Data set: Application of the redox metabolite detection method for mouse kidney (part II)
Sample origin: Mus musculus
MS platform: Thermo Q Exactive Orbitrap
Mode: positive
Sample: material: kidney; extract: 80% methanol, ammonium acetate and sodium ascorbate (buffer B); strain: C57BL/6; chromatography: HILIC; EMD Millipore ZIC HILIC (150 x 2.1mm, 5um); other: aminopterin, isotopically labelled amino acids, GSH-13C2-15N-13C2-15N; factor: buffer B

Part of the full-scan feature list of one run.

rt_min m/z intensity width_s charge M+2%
6.98 235.092 7.4e4 18 - -
6.98 103.050 5.1e4 15 - -
6.98 332.006 4.3e4 49 - -
7.00 217.118 1.3e5 24 - -
7.00 395.097 1.0e5 16 - -
7.00 129.102 6.3e4 21 - -
7.00 358.980 6.0e4 81 - -
7.00 196.097 3.9e4 12 - -
7.03 177.087 4.5e5 18 1 -
7.03 267.038 3.3e5 21 - -
7.03 192.074 2.9e5 18 - -
7.03 188.054 2.0e5 18 - -
7.03 273.048 2.0e5 18 - -
7.03 269.034 1.3e5 22 - -
7.03 332.171 1.1e5 22 - -
7.03 118.091 7.0e4 15 - -
7.03 96.068 6.8e4 21 - -
7.03 73.084 6.3e4 13 - -
7.03 199.069 5.5e4 18 - -
7.03 217.082 5.3e4 18 - -
7.03 332.999 5.2e4 66 - -
7.03 244.933 5.1e4 78 - -
7.03 318.154 4.7e4 21 - -
7.03 100.024 4.6e4 36 - -
7.03 81.045 4.6e4 12 - -
7.03 120.091 4.6e4 16 - -
7.03 229.216 4.5e4 31 - -
7.03 307.113 4.4e4 18 - -
7.03 234.149 4.2e4 21 - -
7.05 171.090 3.8e5 21 - -
7.05 216.123 1.4e5 22 - -
7.05 202.043 7.5e4 15 - -
7.05 200.184 7.3e4 90 - -
7.05 198.124 6.0e4 18 - -
7.05 126.103 6.0e4 46 - -
7.05 262.091 5.9e4 19 - -
7.05 338.342 4.9e4 54 - -
7.05 810.599 4.0e4 25 - -
7.05 612.182 3.8e4 24 - -
7.08 176.092 3.3e5 18 - -
7.08 170.086 2.8e5 15 - -
7.08 170.085 2.6e5 16 - -
7.08 240.109 1.5e5 19 - -
7.08 162.050 1.1e5 16 - -
7.08 150.113 1.0e5 103 - -
7.08 123.097 6.5e4 12 - -
7.08 109.076 5.9e4 22 - -
7.08 223.049 4.8e4 13 - -
7.08 256.175 4.3e4 52 - -
7.08 221.074 4.3e4 19 - -
7.08 214.082 3.9e4 19 - -
7.10 177.051 1.9e5 16 - -
7.10 145.024 6.9e4 19 - -
7.10 397.093 4.4e4 10 - -
7.10 211.180 4.3e4 22 - -
7.10 196.002 3.7e4 12 - -
7.13 217.154 1.8e5 21 - -
7.13 368.192 5.6e4 12 - -
7.13 266.004 4.5e4 16 - -
7.15 266.076 2.2e5 16 - -
7.15 285.102 2.2e5 21 - -
7.15 288.203 2.0e5 27 - -
7.15 77.091 1.5e5 21 - -
7.15 830.129 1.5e5 16 - -
7.15 227.114 1.3e5 21 - -
7.15 147.076 8.9e4 24 - -
7.15 260.197 8.2e4 24 - -
7.15 261.108 7.5e4 19 - -
7.15 87.351 6.7e4 15 - -
7.15 160.133 6.4e4 24 - -
7.15 115.095 5.4e4 72 - -
7.15 170.154 5.1e4 16 - -
7.15 313.176 5.0e4 81 - -
7.15 285.200 4.9e4 57 - -
7.15 257.153 4.7e4 12 - -
7.15 225.196 4.2e4 82 - -
7.15 153.060 4.1e4 7 - -
7.15 163.112 3.9e4 69 - -
7.18 322.055 4.4e5 25 1 12
7.18 439.102 3.5e5 21 1 -
7.18 280.121 8.1e4 15 - -
7.18 276.144 4.8e4 10 - -
7.18 239.128 4.2e4 25 - -
7.18 215.164 4.0e4 34 - -
7.18 213.123 3.9e4 10 - -
7.20 229.235 4.2e4 46 - -
7.20 223.096 3.9e4 10 - -
7.23 808.147 3.8e5 16 1 -
7.23 257.124 9.0e4 27 - -
7.23 164.074 8.0e4 16 - -
7.23 209.090 5.5e4 12 - -
7.23 206.955 4.6e4 13 - -
7.23 493.351 4.2e4 19 - -
7.23 162.022 4.0e4 15 - -
7.25 348.070 2.7e5 22 - -
7.25 457.112 2.0e5 16 - -
7.25 258.110 8.0e4 19 - -
7.25 147.047 6.7e4 18 - -
7.25 230.175 5.4e4 78 - -
7.25 125.096 5.4e4 85 - -
7.25 87.350 5.1e4 16 - -
7.25 852.109 4.6e4 18 - -
7.25 256.263 4.6e4 88 - -
7.25 129.066 3.9e4 19 - -
7.28 254.971 7.1e4 21 - -
7.28 310.176 6.2e4 25 - -
7.28 279.006 5.8e4 15 - -
7.28 349.088 3.7e4 16 - -
7.30 209.154 1.0e5 104 - -
7.30 379.153 5.6e4 12 - -
7.32 150.998 3.6e5 19 - -
7.32 172.980 8.9e4 24 - -
7.32 270.217 7.0e4 48 - -
7.32 354.103 6.9e4 43 - -
7.32 146.118 6.5e4 19 - -
7.32 116.037 6.5e4 21 - -
7.32 176.128 6.3e4 36 - -
7.32 253.180 5.6e4 66 - -
7.32 166.097 5.6e4 88 - -
7.32 122.088 5.1e4 12 - -
7.32 164.128 4.6e4 16 - -
7.32 185.154 4.6e4 69 - -
7.35 192.123 5.5e5 16 1 -
7.35 206.045 2.8e5 21 - -
7.35 225.087 1.8e5 21 - -
7.35 90.055 1.6e5 18 - -
7.35 146.027 1.5e5 101 - -
7.35 416.146 1.4e5 13 - -
7.35 284.125 1.1e5 18 - -
7.35 232.043 9.6e4 40 - -
7.35 206.102 9.5e4 19 - -
7.35 178.119 8.7e4 19 - -
7.35 139.018 8.1e4 94 - -
7.35 169.122 7.5e4 93 - -
7.35 257.027 7.4e4 24 - -
7.35 221.154 7.2e4 55 - -
7.35 123.117 6.6e4 88 - -
7.35 314.161 6.4e4 25 - -
7.35 156.102 5.9e4 46 - -
7.35 218.139 5.3e4 19 - -
7.35 71.069 5.1e4 16 - -
7.35 237.170 4.3e4 28 - -
7.35 550.217 4.1e4 48 - -
7.37 304.150 1.9e5 16 - -
7.37 117.068 1.4e5 18 - -
7.37 588.111 9.1e4 13 - -
7.37 316.188 4.3e4 69 - -
7.37 159.065 4.1e4 16 - -
7.37 179.049 3.8e4 15 - -
7.40 247.092 3.3e5 21 - -
7.40 90.091 1.5e5 28 - -
7.40 323.039 6.5e4 18 - -
7.40 326.132 4.8e4 12 - -
7.40 139.075 4.8e4 34 - -
7.42 155.043 5.5e5 18 - -
7.42 121.081 3.2e5 18 - -
7.42 182.190 2.3e5 43 - -
7.42 75.076 2.1e5 16 - -
7.42 250.051 1.9e5 36 - -
7.42 153.041 1.8e5 19 - -
7.42 115.123 1.5e5 82 - -
7.42 330.141 1.5e5 19 - -
7.42 138.055 1.4e5 37 - -
7.42 273.108 1.1e5 27 - -
7.42 291.105 1.0e5 15 - -
7.42 158.100 8.5e4 24 - -
7.42 327.158 7.8e4 16 - -
7.42 219.019 6.9e4 15 - -
7.42 369.114 5.2e4 9 - -
7.42 200.027 4.9e4 13 - -
7.42 221.111 4.8e4 21 - -
7.42 170.117 4.3e4 67 - -
7.42 148.025 4.2e4 28 - -
7.42 379.121 4.1e4 21 - -
7.45 147.044 1.2e5 21 - -
7.45 122.080 7.6e4 15 - -
7.45 241.129 6.5e4 16 - -
7.47 307.065 3.2e5 19 - -
7.47 285.083 2.5e5 19 - -
7.47 226.045 1.7e5 18 - -
7.47 269.074 8.7e4 18 - -
7.47 276.126 5.8e4 13 - -
7.47 394.352 5.0e4 22 - -
7.47 229.216 4.9e4 31 - -
7.47 194.048 4.8e4 15 - -
7.47 493.350 4.3e4 22 - -
7.47 100.039 3.7e4 18 - -
7.50 198.089 4.8e5 18 - -
7.50 174.085 2.6e5 21 - -
7.50 116.067 1.7e5 7 - -
7.50 191.105 1.6e5 16 - -
7.50 210.089 1.3e5 16 - -
7.50 293.135 8.2e4 22 - -
7.50 236.072 7.9e4 15 - -
7.50 203.139 6.4e4 16 - -
7.50 121.065 5.8e4 31 - -
7.50 286.101 5.8e4 16 - -
7.50 250.086 5.7e4 85 - -
7.50 244.191 5.6e4 88 - -
7.50 137.060 5.6e4 66 - -
7.50 204.063 5.4e4 10 - -
7.50 234.918 5.4e4 12 - -
7.50 126.091 5.2e4 24 - -
7.50 131.118 5.1e4 67 - -
7.50 521.381 4.6e4 84 - -
7.50 174.112 3.7e4 16 - -
7.52 145.100 2.0e5 21 - -
7.52 123.044 1.9e5 22 - -
7.52 119.049 1.0e5 19 - -
7.52 127.075 6.8e4 37 - -
7.52 227.079 6.3e4 13 - -
7.52 248.027 5.7e4 13 - -
7.52 400.888 4.5e4 28 - -
7.52 279.031 4.4e4 19 - -
7.55 211.105 2.7e5 18 - -
7.55 334.186 1.6e5 15 - -
7.55 291.118 1.4e5 15 - -
7.55 152.071 6.2e4 25 - -
7.55 130.068 5.2e4 16 - -
7.55 177.055 4.9e4 42 - -
7.57 241.154 3.4e5 25 1 -
7.57 214.119 2.3e5 25 - -
7.57 236.014 2.1e5 22 - -
7.57 218.113 1.1e5 21 - -
7.57 162.929 6.9e4 15 - -
7.57 202.922 6.7e4 24 - -
7.57 270.110 6.4e4 13 - -
7.57 273.217 5.0e4 10 - -
7.57 253.180 4.9e4 13 - -
7.57 176.061 4.3e4 13 - -
7.57 100.024 4.1e4 19 - -
7.60 275.160 3.1e5 16 1 -
7.60 260.160 1.4e5 18 - -
7.60 302.160 1.1e5 22 - -
7.60 213.123 7.7e4 25 - -
7.60 214.032 6.7e4 78 - -
7.60 402.169 6.6e4 16 - -
7.60 175.126 5.7e4 27 - -
7.60 233.149 4.2e4 9 - -
7.60 168.946 3.9e4 18 - -
7.60 134.081 3.8e4 22 - -
7.62 269.149 3.8e5 16 1 -
7.62 241.116 8.8e4 12 - -
7.62 218.988 8.5e4 15 - -
7.62 267.137 8.1e4 13 - -
7.62 164.057 7.9e4 39 - -
7.62 318.154 4.9e4 16 - -
7.62 420.198 4.4e4 27 - -
7.62 140.959 4.4e4 9 - -
7.62 342.170 3.9e4 18 - -
7.62 156.991 3.8e4 7 - -
7.65 117.960 4.4e4 22 - -
7.65 239.128 4.2e4 15 - -
7.65 185.117 3.7e4 13 - -
7.67 219.134 4.2e5 18 - -
7.67 276.144 1.5e5 16 - -
7.67 175.071 8.2e4 16 - -
7.70 122.081 2.6e5 18 - -
7.70 314.182 1.2e5 15 - -
7.70 224.059 1.0e5 18 - -
7.70 230.102 6.6e4 16 - -
7.70 229.235 3.8e4 13 - -
7.72 231.170 9.3e4 15 - -
7.72 105.074 4.2e4 12 - -
7.75 279.101 5.2e5 18 1 -
7.75 366.133 1.4e5 10 - -
7.75 118.123 1.0e5 22 - -
7.75 270.958 9.2e4 6 - -
7.75 303.118 6.7e4 6 - -
7.75 165.049 5.4e4 34 - -
7.75 247.166 4.9e4 24 - -
7.75 246.108 4.6e4 10 - -
7.77 229.154 5.2e5 16 1 -
7.77 132.102 3.4e5 21 - -
7.77 144.066 2.8e5 15 - -
7.77 262.128 1.5e5 24 - -
7.77 80.948 1.1e5 15 - -
7.77 288.144 9.9e4 18 - -
7.77 418.156 7.0e4 7 - -
7.77 399.347 6.3e4 96 - -
7.77 332.005 5.8e4 10 - -
7.77 308.279 5.7e4 81 - -
7.77 277.179 5.3e4 12 - -
7.80 82.014 1.2e5 10 - -
7.80 233.063 9.8e4 15 - -
7.82 203.066 4.6e5 18 - -
7.82 238.967 1.5e5 13 - -
7.82 226.097 1.2e5 7 - -
7.82 238.092 9.1e4 9 - -
7.85 162.086 2.6e5 19 - -
7.85 173.092 2.1e5 21 - -
7.85 266.111 1.6e5 9 - -
7.85 120.056 1.3e5 31 - -
7.85 214.180 1.2e5 99 - -
7.85 169.035 1.0e5 9 - -
7.85 226.180 9.6e4 12 - -
7.87 220.081 3.3e5 24 - -
7.87 244.129 3.3e5 19 - -
7.87 497.046 2.1e5 21 - -
7.87 261.108 1.8e5 18 - -
7.87 101.060 8.8e4 34 - -
7.87 91.769 7.0e4 10 - -
7.90 372.117 3.2e5 16 - -
7.90 160.126 3.1e5 10 - -
7.90 201.123 2.4e5 13 - -
7.90 171.138 2.0e5 170 - -
7.90 161.832 1.8e5 15 - -
7.90 188.176 1.4e5 52 - -
7.92 162.395 1.5e5 16 - -
7.92 306.135 1.4e5 12 - -
7.94 260.074 5.0e5 19 - -
7.94 462.147 2.8e5 70 - -
7.94 263.000 2.4e5 21 - -
7.94 491.029 2.2e5 21 - -
7.94 332.170 2.1e5 12 - -
7.94 85.028 1.8e5 16 - -
7.94 186.149 1.5e5 18 - -
7.94 396.986 1.1e5 19 - -
7.97 810.132 4.0e5 13 1 -
7.97 289.139 3.8e5 10 - -
7.97 102.091 2.6e5 16 - -
7.97 298.094 2.6e5 15 - -
7.97 161.130 2.5e5 19 - -
7.97 475.052 2.3e5 10 - -
7.97 251.185 1.4e5 9 - -
7.97 392.287 1.3e5 13 - -
7.97 314.171 1.3e5 12 - -
7.97 421.322 8.2e4 13 - -
7.97 417.055 7.4e4 10 - -
7.99 119.086 5.1e5 82 - -
7.99 407.111 3.5e5 16 - -
7.99 334.139 2.3e5 13 - -
7.99 147.022 1.8e5 22 - -
7.99 103.039 1.2e5 21 - -
7.99 248.124 1.2e5 28 - -
8.02 198.089 5.6e5 15 - -
8.02 311.028 4.8e5 16 - -
8.02 333.010 3.4e5 18 - -
8.02 100.112 3.3e5 28 - -
8.02 246.145 3.1e5 15 - -
8.02 172.067 3.1e5 12 - -
8.02 259.129 3.0e5 13 - -
8.02 317.033 2.8e5 18 - -
8.02 284.982 2.7e5 24 - -
8.02 295.051 2.7e5 18 - -
8.02 203.103 2.5e5 13 - -
8.02 188.035 2.0e5 16 - -
8.02 136.062 2.0e5 65 - -
8.02 325.031 1.8e5 13 - -
8.02 258.044 1.6e5 21 - -
8.02 596.216 1.2e5 7 - -
8.02 326.125 9.6e4 7 - -
8.04 160.126 4.5e5 12 - -
8.04 160.127 3.9e5 15 - -
8.04 144.102 3.3e5 16 - -
8.04 218.973 2.9e5 16 - -
8.04 303.049 2.3e5 15 - -
8.04 213.063 1.7e5 16 - -
8.04 370.172 1.5e5 15 - -
8.04 355.001 1.4e5 16 - -
8.04 469.048 1.0e5 18 - -
8.07 196.982 1.7e5 22 - -
8.07 141.091 7.6e4 43 - -
8.07 115.075 5.4e4 42 - -
8.09 261.144 5.4e5 13 - -
8.09 112.076 1.9e5 15 - -
8.09 291.021 1.1e5 13 - -
8.09 226.180 9.1e4 43 - -
8.09 156.102 8.7e4 12 - -
8.09 252.159 7.5e4 42 - -
8.09 136.105 7.1e4 39 - -
8.12 269.039 4.3e5 13 - -
8.12 365.143 2.9e5 15 - -
8.12 194.085 2.8e5 180 - -
8.12 163.075 1.7e5 50 - -
8.12 344.091 1.2e5 16 - -
8.12 302.087 1.1e5 10 - -
8.12 381.117 1.1e5 7 - -
8.12 159.027 9.2e4 9 - -
8.12 294.227 9.2e4 10 - -
8.12 436.342 9.0e4 42 - -
8.12 240.142 8.9e4 42 - -
8.12 277.175 7.2e4 6 - -
8.12 252.997 7.1e4 40 - -
8.12 105.000 7.0e4 7 - -
8.12 256.263 6.3e4 18 - -
8.12 116.053 6.3e4 39 - -
8.12 268.190 6.0e4 37 - -
8.12 182.012 5.3e4 7 - -
8.14 343.161 5.7e5 16 1 -
8.14 334.186 3.4e5 15 - -
8.14 274.187 2.4e5 18 - -
8.14 349.091 1.9e5 12 - -
8.14 314.207 1.8e5 27 - -
8.14 515.090 1.8e5 9 - -
8.14 735.572 1.1e5 10 - -
8.14 261.242 8.6e4 19 - -
8.14 276.156 8.5e4 15 - -
8.14 189.123 7.3e4 7 - -
8.14 339.052 6.6e4 10 - -
